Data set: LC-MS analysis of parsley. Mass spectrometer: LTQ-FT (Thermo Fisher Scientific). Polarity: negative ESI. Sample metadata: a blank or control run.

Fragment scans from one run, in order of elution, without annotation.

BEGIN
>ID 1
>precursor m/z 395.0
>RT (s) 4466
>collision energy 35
m/z (Th)  rel. int.
331.1  100
348.6  2
351.3  2
377.2  5
END

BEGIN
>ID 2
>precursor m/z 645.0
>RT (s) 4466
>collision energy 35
m/z (Th)  rel. int.
506.1  2
530.5  2
570.3  2
581.1  100
598.7  8
622.9  3
627.1  2
635.4  2
END

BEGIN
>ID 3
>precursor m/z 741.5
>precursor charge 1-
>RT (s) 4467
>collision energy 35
m/z (Th)  rel. int.
277.9  5
412.4  5
413.4  5
416.0  3
483.6  6
505.5  80
506.4  100
550.1  3
674.6  6
684.1  2
694.3  6
695.9  4
724.2  14
END

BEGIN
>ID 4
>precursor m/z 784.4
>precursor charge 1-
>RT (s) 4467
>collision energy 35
m/z (Th)  rel. int.
440.2  2
454.2  100
455.3  51
693.3  2
717.3  4
748.4  5
749.8  8
775.9  4
END

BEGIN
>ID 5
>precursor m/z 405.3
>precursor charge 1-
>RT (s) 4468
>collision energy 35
m/z (Th)  rel. int.
341.3  22
359.3  100
361.0  3
376.1  3
386.2  3
387.3  19
END

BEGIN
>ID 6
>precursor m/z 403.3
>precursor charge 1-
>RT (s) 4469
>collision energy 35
m/z (Th)  rel. int.
259.1  2
287.4  2
319.4  2
330.0  4
336.0  2
339.3  79
357.2  100
359.4  7
385.3  30
393.4  3
397.3  6
399.4  2
END

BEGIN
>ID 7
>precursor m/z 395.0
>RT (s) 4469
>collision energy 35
m/z (Th)  rel. int.
331.1  100
351.2  4
377.1  4
END

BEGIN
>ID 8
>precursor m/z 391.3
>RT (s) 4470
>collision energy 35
m/z (Th)  rel. int.
269.3  2
287.2  3
305.0  3
312.1  3
323.2  3
327.4  20
337.3  8
339.0  3
345.2  100
347.1  3
355.3  7
371.4  4
373.3  28
374.3  4
END

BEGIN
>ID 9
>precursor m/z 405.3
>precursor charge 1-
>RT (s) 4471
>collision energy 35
m/z (Th)  rel. int.
315.4  4
341.3  18
359.3  100
387.3  13
END

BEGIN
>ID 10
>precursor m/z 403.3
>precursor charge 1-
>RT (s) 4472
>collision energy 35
m/z (Th)  rel. int.
185.0  3
306.8  2
321.2  2
335.3  3
339.3  89
341.3  3
357.3  100
359.0  15
367.3  2
373.0  5
379.9  3
384.9  17
385.5  17
397.5  3
END

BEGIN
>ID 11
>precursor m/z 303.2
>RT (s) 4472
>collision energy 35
m/z (Th)  rel. int.
285.3  100
287.2  2
END

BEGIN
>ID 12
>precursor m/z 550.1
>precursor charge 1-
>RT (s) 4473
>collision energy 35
m/z (Th)  rel. int.
201.9  16
219.9  54
260.1  3
454.2  100
490.5  2
504.3  3
506.5  4
514.3  28
530.1  2
550.3  2
END

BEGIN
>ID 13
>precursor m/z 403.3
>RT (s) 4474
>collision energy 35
m/z (Th)  rel. int.
247.0  4
311.4  5
317.4  6
339.3  79
356.7  14
357.3  100
359.0  6
367.3  7
375.0  6
385.3  41
387.5  4
388.5  3
395.4  6
397.1  4
END

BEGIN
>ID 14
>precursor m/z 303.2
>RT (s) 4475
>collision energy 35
m/z (Th)  rel. int.
285.2  100
287.3  3
END

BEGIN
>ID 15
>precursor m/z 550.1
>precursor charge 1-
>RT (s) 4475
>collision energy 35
m/z (Th)  rel. int.
201.9  15
219.8  65
279.9  2
454.3  100
459.9  3
476.2  3
481.9  3
505.3  2
506.6  3
512.4  5
513.8  2
514.4  22
532.1  8
END

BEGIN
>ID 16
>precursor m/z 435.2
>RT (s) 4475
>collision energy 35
m/z (Th)  rel. int.
213.0  13
229.1  34
309.1  11
317.5  16
335.0  15
341.2  11
369.2  19
389.0  100
390.5  16
397.2  41
407.4  14
416.9  66
417.5  31
435.2  32
END

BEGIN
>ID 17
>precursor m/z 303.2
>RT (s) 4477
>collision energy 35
m/z (Th)  rel. int.
285.3  100
287.3  3
END

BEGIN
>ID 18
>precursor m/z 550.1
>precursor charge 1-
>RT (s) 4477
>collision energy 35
m/z (Th)  rel. int.
201.9  13
219.9  93
311.9  5
449.0  2
454.4  100
459.9  2
489.6  2
490.6  2
494.4  8
504.4  3
505.5  7
506.4  6
514.4  38
532.6  19
END

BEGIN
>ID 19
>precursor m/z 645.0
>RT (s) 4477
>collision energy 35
m/z (Th)  rel. int.
581.1  100
608.7  3
627.5  5
END

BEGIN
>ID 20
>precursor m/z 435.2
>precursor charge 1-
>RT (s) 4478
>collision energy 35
m/z (Th)  rel. int.
199.2  10
295.1  18
321.5  14
335.3  13
337.5  19
353.2  18
361.1  9
366.7  20
371.7  10
387.8  8
389.3  21
407.4  12
408.5  11
417.2  100
END

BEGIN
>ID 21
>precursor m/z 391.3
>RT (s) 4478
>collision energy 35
m/z (Th)  rel. int.
259.2  4
285.2  3
316.8  2
322.4  4
327.3  15
333.2  2
337.4  7
345.3  100
348.1  4
353.3  9
355.4  2
356.1  4
373.3  30
374.3  2
END

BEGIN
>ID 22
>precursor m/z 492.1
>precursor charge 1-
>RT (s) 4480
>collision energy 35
m/z (Th)  rel. int.
445.4  10
446.4  2
454.2  50
455.4  38
456.3  100
END

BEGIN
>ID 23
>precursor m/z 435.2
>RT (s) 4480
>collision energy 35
m/z (Th)  rel. int.
184.9  13
278.9  12
321.2  24
323.1  14
347.3  24
353.2  17
366.7  23
389.0  100
391.4  14
397.3  28
397.9  50
399.2  35
400.2  33
417.1  78
END

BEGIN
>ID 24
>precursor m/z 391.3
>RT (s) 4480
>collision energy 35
m/z (Th)  rel. int.
235.3  2
297.3  3
300.9  3
305.1  3
317.0  3
322.9  2
327.5  16
329.2  3
345.3  100
347.0  5
355.0  2
373.2  16
374.3  3
END

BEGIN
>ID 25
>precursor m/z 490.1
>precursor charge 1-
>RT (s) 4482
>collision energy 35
m/z (Th)  rel. int.
452.3  3
454.2  100
END

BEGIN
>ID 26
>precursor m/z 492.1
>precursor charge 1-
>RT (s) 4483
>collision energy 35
m/z (Th)  rel. int.
445.4  7
446.2  3
454.2  58
455.3  38
456.3  100
473.6  3
END

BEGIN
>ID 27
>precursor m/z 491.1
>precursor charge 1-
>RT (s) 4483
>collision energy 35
m/z (Th)  rel. int.
445.4  7
452.3  3
454.2  100
455.3  30
END

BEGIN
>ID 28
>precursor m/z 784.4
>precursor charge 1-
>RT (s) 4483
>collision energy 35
m/z (Th)  rel. int.
424.2  9
440.7  6
453.2  4
454.4  100
455.4  59
679.6  2
695.1  2
717.2  11
748.6  7
749.6  29
END

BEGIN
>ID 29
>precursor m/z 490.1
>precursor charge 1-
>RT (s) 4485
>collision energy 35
m/z (Th)  rel. int.
452.4  2
454.2  100
END

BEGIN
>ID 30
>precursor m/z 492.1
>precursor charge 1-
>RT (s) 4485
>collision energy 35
m/z (Th)  rel. int.
445.4  6
446.4  4
454.3  48
455.3  40
456.2  100
474.2  2
END

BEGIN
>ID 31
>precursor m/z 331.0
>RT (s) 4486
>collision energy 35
m/z (Th)  rel. int.
234.9  7
259.1  2
285.2  17
287.0  5
310.9  2
313.3  100
END

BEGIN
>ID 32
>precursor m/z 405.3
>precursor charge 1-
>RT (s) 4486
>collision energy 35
m/z (Th)  rel. int.
293.0  3
310.9  23
325.6  2
329.4  9
342.2  2
343.4  25
361.2  25
363.0  3
389.3  100
END

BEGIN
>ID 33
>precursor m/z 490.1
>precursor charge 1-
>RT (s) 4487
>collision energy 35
m/z (Th)  rel. int.
454.2  100
END

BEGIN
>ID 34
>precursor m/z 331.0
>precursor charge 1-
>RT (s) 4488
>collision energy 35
m/z (Th)  rel. int.
216.8  4
235.1  6
285.2  11
287.1  3
313.3  100
315.5  2
END

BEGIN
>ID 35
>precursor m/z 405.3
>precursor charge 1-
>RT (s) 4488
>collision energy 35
m/z (Th)  rel. int.
293.0  3
310.9  13
325.4  2
329.4  9
343.4  30
361.2  33
371.4  2
389.3  100
390.3  2
END

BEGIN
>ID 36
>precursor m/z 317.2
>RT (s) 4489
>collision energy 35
m/z (Th)  rel. int.
299.3  100
301.4  2
END

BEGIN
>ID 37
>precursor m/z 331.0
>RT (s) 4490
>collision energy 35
m/z (Th)  rel. int.
234.9  9
284.9  14
287.1  3
303.0  3
313.3  100
314.1  4
315.4  7
END

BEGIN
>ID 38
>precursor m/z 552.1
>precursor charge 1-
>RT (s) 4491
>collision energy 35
m/z (Th)  rel. int.
166.8  8
201.8  8
203.6  19
220.0  10
221.8  86
454.3  18
455.1  8
456.2  100
489.6  17
505.8  6
506.4  10
514.2  18
516.3  37
534.3  6
END

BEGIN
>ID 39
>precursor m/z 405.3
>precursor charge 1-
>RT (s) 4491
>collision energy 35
m/z (Th)  rel. int.
293.0  4
311.0  28
325.4  6
329.4  9
335.3  3
343.4  33
347.3  3
361.1  35
371.5  4
389.3  100
392.3  2
END

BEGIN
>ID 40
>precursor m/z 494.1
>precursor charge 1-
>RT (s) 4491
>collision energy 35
m/z (Th)  rel. int.
203.0  2
398.1  3
430.1  2
436.0  3
447.4  7
448.3  5
455.4  36
456.3  88
457.3  100
458.2  72
475.9  6
END

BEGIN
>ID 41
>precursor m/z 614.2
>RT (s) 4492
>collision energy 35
m/z (Th)  rel. int.
326.8  18
398.2  33
431.7  16
497.4  20
505.3  38
552.2  41
553.6  24
554.3  22
555.5  32
556.2  32
568.2  26
580.3  15
584.3  44
596.2  100
END

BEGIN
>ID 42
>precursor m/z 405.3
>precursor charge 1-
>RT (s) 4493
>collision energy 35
m/z (Th)  rel. int.
341.4  22
359.3  100
361.4  4
369.2  3
377.0  2
386.6  3
387.5  7
END

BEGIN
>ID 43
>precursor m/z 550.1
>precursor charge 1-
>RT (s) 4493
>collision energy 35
m/z (Th)  rel. int.
203.8  13
219.8  5
221.8  75
408.2  4
454.1  7
456.2  100
469.0  5
476.3  6
506.0  9
514.1  12
516.3  22
532.1  4
534.1  5
535.1  6
END

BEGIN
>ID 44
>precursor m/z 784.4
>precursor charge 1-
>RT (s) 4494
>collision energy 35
m/z (Th)  rel. int.
440.3  4
454.3  100
455.3  40
660.9  2
699.9  3
748.4  12
749.5  36
759.9  3
END

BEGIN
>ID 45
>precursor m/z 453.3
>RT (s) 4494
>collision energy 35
m/z (Th)  rel. int.
201.0  5
407.4  100
408.4  2
415.1  2
417.5  2
435.0  11
END

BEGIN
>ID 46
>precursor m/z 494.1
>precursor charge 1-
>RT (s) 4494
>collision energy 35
m/z (Th)  rel. int.
449.2  4
450.7  4
455.4  36
456.3  100
457.3  46
458.2  64
475.9  8
485.4  3
END

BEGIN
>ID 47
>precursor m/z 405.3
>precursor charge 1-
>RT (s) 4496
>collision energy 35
m/z (Th)  rel. int.
309.0  3
341.3  22
359.3  100
387.2  20
END

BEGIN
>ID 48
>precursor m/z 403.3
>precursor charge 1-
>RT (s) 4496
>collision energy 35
m/z (Th)  rel. int.
291.4  7
329.3  3
339.3  91
353.5  6
356.7  13
357.3  100
358.8  8
367.4  4
369.5  4
375.1  5
383.4  9
385.3  36
387.3  7
397.1  7
END

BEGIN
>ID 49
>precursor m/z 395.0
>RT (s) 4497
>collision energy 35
m/z (Th)  rel. int.
331.1  100
349.1  3
351.0  3
359.2  4
376.7  3
377.4  5
END

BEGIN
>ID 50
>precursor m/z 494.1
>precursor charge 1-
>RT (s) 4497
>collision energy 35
m/z (Th)  rel. int.
398.1  2
420.2  6
436.0  3
447.7  11
449.9  4
455.3  52
456.2  100
457.2  77
458.3  67
471.3  5
475.7  11
476.6  3
485.5  2
END

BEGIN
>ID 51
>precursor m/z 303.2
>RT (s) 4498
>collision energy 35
m/z (Th)  rel. int.
285.2  100
287.3  3
END

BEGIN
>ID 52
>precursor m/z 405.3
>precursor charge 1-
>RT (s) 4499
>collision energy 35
m/z (Th)  rel. int.
339.5  2
340.8  3
341.4  23
359.2  100
386.9  4
387.5  9
END

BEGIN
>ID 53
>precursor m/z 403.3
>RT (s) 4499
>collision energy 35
m/z (Th)  rel. int.
247.1  3
257.0  4
317.1  4
321.6  8
336.1  3
339.3  94
357.1  100
359.3  3
375.1  3
383.1  2
385.1  33
387.4  6
397.6  2
403.0  4
END

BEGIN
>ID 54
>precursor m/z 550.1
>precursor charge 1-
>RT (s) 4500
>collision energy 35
m/z (Th)  rel. int.
201.9  19
219.8  68
310.1  2
358.4  3
379.7  2
454.3  100
478.0  4
503.7  4
504.4  5
505.8  10
508.9  3
514.2  42
532.2  11
540.8  3
END

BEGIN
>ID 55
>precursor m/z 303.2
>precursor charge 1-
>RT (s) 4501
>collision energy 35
m/z (Th)  rel. int.
285.2  100
287.3  2
END

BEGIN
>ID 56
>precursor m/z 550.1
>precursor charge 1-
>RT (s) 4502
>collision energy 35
m/z (Th)  rel. int.
201.9  26
219.9  70
270.9  2
454.4  100
503.0  6
505.2  6
512.5  7
514.2  48
532.1  11
533.0  4
END

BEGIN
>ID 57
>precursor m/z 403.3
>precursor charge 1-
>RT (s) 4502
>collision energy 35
m/z (Th)  rel. int.
149.0  3
219.3  2
303.0  2
317.6  4
319.3  3
339.3  55
357.3  100
359.2  3
367.2  3
374.6  5
380.0  3
385.2  27
387.4  12
397.1  11
END

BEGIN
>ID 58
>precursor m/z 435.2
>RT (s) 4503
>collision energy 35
m/z (Th)  rel. int.
248.2  22
335.1  16
343.2  15
348.1  16
353.3  34
359.6  18
360.5  14
387.2  16
389.0  100
391.3  25
400.2  14
416.6  21
417.7  15
420.2  17
END

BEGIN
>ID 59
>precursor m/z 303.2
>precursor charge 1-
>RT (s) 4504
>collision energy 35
m/z (Th)  rel. int.
285.2  100
287.3  2
END

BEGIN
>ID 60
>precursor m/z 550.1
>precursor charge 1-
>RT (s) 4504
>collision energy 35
m/z (Th)  rel. int.
201.9  9
219.8  60
454.3  100
465.2  2
470.1  2
503.7  3
514.2  26
531.9  7
536.8  3
END

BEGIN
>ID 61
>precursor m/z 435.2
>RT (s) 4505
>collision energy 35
m/z (Th)  rel. int.
215.0  11
277.2  13
289.0  26
309.2  12
339.3  15
389.1  100
391.2  57
392.0  37
399.3  59
401.2  23
416.9  24
417.8  45
420.4  15
429.2  23
END

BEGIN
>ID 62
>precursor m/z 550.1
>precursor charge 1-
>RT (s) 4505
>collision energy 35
m/z (Th)  rel. int.
203.8  30
220.8  7
221.9  56
397.3  3
454.3  5
456.4  100
476.1  3
505.3  4
506.2  15
514.2  11
516.3  30
532.7  3
533.3  3
534.3  13
END

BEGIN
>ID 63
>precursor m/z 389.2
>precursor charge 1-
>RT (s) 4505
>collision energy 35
m/z (Th)  rel. int.
189.2  6
195.3  2
253.4  3
307.0  2
327.4  5
337.2  5
345.3  100
347.3  5
348.1  2
356.1  2
372.4  3
373.4  19
374.2  3
END

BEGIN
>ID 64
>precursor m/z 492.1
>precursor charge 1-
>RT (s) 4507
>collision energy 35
m/z (Th)  rel. int.
445.4  8
446.2  3
454.3  46
455.4  45
456.3  100
474.3  3
END

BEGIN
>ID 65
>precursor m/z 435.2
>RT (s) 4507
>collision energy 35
m/z (Th)  rel. int.
289.1  12
305.3  13
325.4  12
344.2  10
353.3  11
355.2  12
366.9  17
372.5  9
389.2  53
391.0  34
399.9  13
407.4  10
412.1  14
417.2  100
END

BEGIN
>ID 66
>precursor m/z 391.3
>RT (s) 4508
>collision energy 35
m/z (Th)  rel. int.
237.0  3
249.0  2
305.3  3
327.4  9
337.4  5
345.3  100
347.8  5
373.3  20
374.5  6
END

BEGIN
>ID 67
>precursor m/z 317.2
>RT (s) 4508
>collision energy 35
m/z (Th)  rel. int.
298.2  2
299.3  100
301.3  4
END

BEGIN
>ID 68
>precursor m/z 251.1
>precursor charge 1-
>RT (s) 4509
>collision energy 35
m/z (Th)  rel. int.
169.1  1
180.0  1
181.2  2
183.1  1
195.3  5
205.9  1
207.2  8
208.2  4
209.1  2
215.0  4
222.4  4
223.2  7
233.4  6
251.1  100
END

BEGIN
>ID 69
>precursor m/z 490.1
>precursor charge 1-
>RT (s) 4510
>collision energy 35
m/z (Th)  rel. int.
452.2  3
454.2  100
END

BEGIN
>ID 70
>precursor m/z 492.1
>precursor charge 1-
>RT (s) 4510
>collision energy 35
m/z (Th)  rel. int.
445.4  13
454.2  41
455.4  34
456.3  100
473.7  5
END

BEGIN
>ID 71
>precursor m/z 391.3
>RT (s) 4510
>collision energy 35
m/z (Th)  rel. int.
185.2  5
247.2  4
305.2  5
310.2  3
327.4  19
337.3  4
345.2  100
347.3  3
348.3  3
353.2  5
355.3  4
372.8  3
373.5  20
375.2  4
END

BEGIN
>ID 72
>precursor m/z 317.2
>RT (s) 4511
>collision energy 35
m/z (Th)  rel. int.
299.3  100
301.3  3
END

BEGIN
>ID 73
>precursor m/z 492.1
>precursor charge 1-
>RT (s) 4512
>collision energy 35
m/z (Th)  rel. int.
445.4  7
446.3  4
454.3  44
455.3  39
456.3  100
473.9  2
END

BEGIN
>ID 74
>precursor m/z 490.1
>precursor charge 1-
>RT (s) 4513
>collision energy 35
m/z (Th)  rel. int.
444.3  3
454.3  100
END

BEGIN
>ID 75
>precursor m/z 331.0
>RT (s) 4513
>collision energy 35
m/z (Th)  rel. int.
235.0  4
285.2  10
286.4  3
287.4  2
299.4  2
311.1  6
313.3  100
315.2  3
END

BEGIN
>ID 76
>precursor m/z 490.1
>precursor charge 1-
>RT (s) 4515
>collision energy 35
m/z (Th)  rel. int.
443.2  2
454.2  100
END

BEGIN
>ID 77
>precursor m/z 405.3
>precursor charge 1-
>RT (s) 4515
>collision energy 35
m/z (Th)  rel. int.
292.9  7
311.0  21
324.1  3
325.3  2
329.3  6
339.8  2
343.3  31
360.5  2
361.2  33
363.2  2
389.4  100
END

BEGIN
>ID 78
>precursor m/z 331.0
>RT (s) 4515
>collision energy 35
m/z (Th)  rel. int.
234.9  7
274.2  3
285.2  13
311.0  5
313.3  100
314.2  3
315.3  4
END

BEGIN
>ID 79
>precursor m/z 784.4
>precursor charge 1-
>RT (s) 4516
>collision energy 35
m/z (Th)  rel. int.
397.2  4
439.2  8
454.3  100
455.3  29
504.5  4
627.6  9
688.9  4
717.0  5
738.7  6
741.7  5
742.4  5
748.6  10
749.6  17
780.9  3
END

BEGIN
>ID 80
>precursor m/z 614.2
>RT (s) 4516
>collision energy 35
m/z (Th)  rel. int.
276.2  28
389.5  31
397.9  39
559.9  23
564.9  33
570.9  24
578.2  26
592.8  99
594.8  28
595.6  36
596.5  100
604.3  25
605.6  29
614.3  27
END

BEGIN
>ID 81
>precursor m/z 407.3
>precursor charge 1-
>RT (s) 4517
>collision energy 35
m/z (Th)  rel. int.
292.9  5
311.0  18
312.0  5
329.5  3
343.4  28
361.2  25
388.8  8
389.5  100
END

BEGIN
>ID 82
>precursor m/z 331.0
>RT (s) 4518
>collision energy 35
m/z (Th)  rel. int.
181.1  3
235.0  7
269.0  2
285.1  16
312.3  9
313.3  100
314.3  3
315.3  5
END

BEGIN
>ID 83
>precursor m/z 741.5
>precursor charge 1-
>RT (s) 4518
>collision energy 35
m/z (Th)  rel. int.
277.3  15
278.4  21
321.0  4
412.1  21
413.6  5
414.2  8
487.0  6
505.3  100
506.4  82
634.2  7
696.0  11
698.4  5
711.8  6
724.3  4
END

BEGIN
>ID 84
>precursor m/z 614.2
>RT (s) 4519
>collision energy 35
m/z (Th)  rel. int.
331.1  32
361.0  19
515.5  37
546.5  23
550.3  35
555.9  89
568.4  77
569.2  24
571.0  60
574.9  56
578.4  51
594.1  24
595.9  100
599.9  34
END

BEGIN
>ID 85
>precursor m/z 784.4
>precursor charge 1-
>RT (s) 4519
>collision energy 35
m/z (Th)  rel. int.
454.3  100
455.3  54
469.3  4
714.0  2
748.6  10
749.5  17
767.3  2
768.2  6
END

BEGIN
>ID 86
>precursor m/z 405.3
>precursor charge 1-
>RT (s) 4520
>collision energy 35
m/z (Th)  rel. int.
313.1  3
341.4  35
359.2  100
387.3  18
389.7  3
END

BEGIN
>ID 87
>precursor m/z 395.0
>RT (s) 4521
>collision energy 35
m/z (Th)  rel. int.
327.1  3
331.1  100
361.0  3
376.2  3
377.2  13
END

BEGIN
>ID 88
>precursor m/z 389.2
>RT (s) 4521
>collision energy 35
m/z (Th)  rel. int.
219.2  4
233.2  7
247.2  3
261.1  9
275.1  6
289.3  7
295.3  6
303.2  8
329.4  3
343.1  16
353.3  5
371.4  100
372.4  9
373.3  8
END

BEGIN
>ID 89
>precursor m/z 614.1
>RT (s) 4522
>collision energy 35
m/z (Th)  rel. int.
255.2  37
469.4  22
476.0  30
494.7  29
500.3  20
507.5  42
517.4  61
521.7  21
550.1  35
567.9  100
569.4  15
571.0  33
595.1  41
596.2  68
END

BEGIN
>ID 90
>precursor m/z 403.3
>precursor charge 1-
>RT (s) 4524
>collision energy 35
m/z (Th)  rel. int.
233.1  4
317.2  5
319.0  5
335.2  6
339.3  86
343.0  4
357.2  100
359.4  4
367.3  4
375.2  5
380.0  10
385.0  23
385.8  5
397.2  6
END

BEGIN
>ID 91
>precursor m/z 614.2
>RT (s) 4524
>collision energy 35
m/z (Th)  rel. int.
472.3  17
487.2  22
498.3  11
541.3  13
543.3  37
566.2  15
568.4  72
569.5  11
570.5  16
571.3  15
585.9  33
595.5  87
596.3  33
606.4  100
END
